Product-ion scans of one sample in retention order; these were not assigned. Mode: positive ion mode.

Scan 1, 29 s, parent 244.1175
244.116; 999 / 226.106; 249 / 208.097; 571 / 198.124; 121 / 196.097; 125 / 181.097; 145 / 144.102; 443 / 128.070; 347 / 127.050; 95 / 113.034; 123 / 112.076; 169 / 104.070; 151 / 100.076; 295 / 97.028; 81 / 87.044; 156 / 85.065; 49 / 84.081; 66 / 70.065; 71

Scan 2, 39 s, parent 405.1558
405.157; 169 / 361.166; 38 / 346.142; 33 / 345.135; 40 / 331.119; 99 / 319.091; 97 / 318.087; 999 / 313.163; 144 / 303.095; 27 / 302.093; 215 / 274.054; 103 / 269.113; 24 / 192.056; 23 / 191.048; 84 / 135.044; 53 / 97.028; 22 / 86.096; 26 / 72.081; 23

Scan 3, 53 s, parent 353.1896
321.163; 42 / 289.137; 269 / 227.125; 54 / 215.125; 43 / 195.099; 185 / 183.099; 395 / 171.098; 120 / 165.088; 194 / 153.088; 226 / 152.075; 22 / 151.072; 699 / 139.072; 999 / 135.044; 48 / 127.072; 55

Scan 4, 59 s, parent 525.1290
215.111; 28 / 214.107; 38 / 205.097; 259 / 189.074; 45 / 188.070; 999 / 159.091; 31 / 146.060; 150

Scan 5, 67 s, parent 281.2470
263.237; 657 / 245.226; 786 / 161.132; 297 / 147.116; 330 / 135.044; 687 / 133.101; 391 / 121.101; 318 / 120.081; 471 / 111.117; 523 / 109.101; 486 / 97.101; 999 / 95.085; 737 / 83.085; 906 / 81.070; 662 / 69.070; 954 / 67.054; 309 / 57.070; 334 / 55.054; 328

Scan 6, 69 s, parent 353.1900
321.162; 56 / 289.137; 289 / 237.087; 124 / 227.125; 74 / 219.078; 78 / 195.098; 241 / 183.099; 417 / 171.098; 82 / 165.088; 245 / 153.088; 219 / 151.072; 630 / 139.072; 999 / 136.047; 123 / 135.044; 396 / 127.073; 62 / 95.085; 50 / 93.070; 46 / 81.070; 46

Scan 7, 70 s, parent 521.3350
486.362; 131 / 485.357; 999 / 385.269; 33 / 363.030; 25 / 302.195; 80 / 184.169; 278 / 123.117; 23 / 102.091; 559

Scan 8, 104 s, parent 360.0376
360.037; 999 / 304.973; 26 / 295.048; 24 / 277.038; 21 / 257.089; 71 / 221.011; 34 / 216.123; 19 / 205.087; 37 / 204.073; 49 / 203.070; 240 / 187.076; 33 / 186.063; 63 / 185.059; 325 / 159.080; 21 / 157.065; 57 / 145.065; 22 / 139.073; 34 / 116.107; 34

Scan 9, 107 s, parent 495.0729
477.061; 194 / 459.051; 454 / 444.027; 404 / 442.044; 204 / 441.041; 999 / 426.017; 498 / 406.043; 171 / 405.040; 351 / 387.029; 160 / 293.010; 180 / 290.995; 176 / 276.980; 142 / 274.999; 214 / 235.027; 155 / 223.027; 210 / 220.989; 192 / 203.070; 176 / 185.059; 256

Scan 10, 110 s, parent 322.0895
322.091; 553 / 277.152; 60 / 275.136; 105 / 274.998; 44 / 253.038; 90 / 235.027; 125 / 225.121; 127 / 223.027; 53 / 203.071; 52 / 202.047; 652 / 185.059; 61 / 173.059; 88 / 149.060; 63 / 143.031; 999 / 138.053; 62 / 135.044; 84 / 133.065; 41 / 128.107; 38

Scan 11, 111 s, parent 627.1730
432.103; 33 / 431.100; 303 / 414.093; 32 / 413.090; 301 / 396.083; 102 / 395.079; 999 / 383.079; 148 / 365.069; 201 / 353.069; 37 / 335.058; 77 / 253.038; 281 / 241.038; 27 / 236.031; 26 / 235.027; 544 / 223.027; 195 / 217.016; 42 / 205.017; 75 / 187.008; 29

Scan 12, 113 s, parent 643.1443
447.072; 47 / 429.060; 168 / 428.055; 59 / 412.054; 82 / 411.051; 716 / 399.043; 28 / 382.045; 106 / 381.041; 999 / 380.037; 38 / 363.030; 75 / 352.033; 38 / 351.030; 328 / 350.023; 105 / 337.052; 38 / 335.035; 38 / 250.999; 48 / 238.999; 81 / 220.989; 140

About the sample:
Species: Alternaria
Acquired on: Q Exactive
Material: fungal culture extract
Method: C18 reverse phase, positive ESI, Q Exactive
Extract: ethyl acetate
Time: 3 weeks
Project: Chemical and Genetic Fungal Diversity
Repository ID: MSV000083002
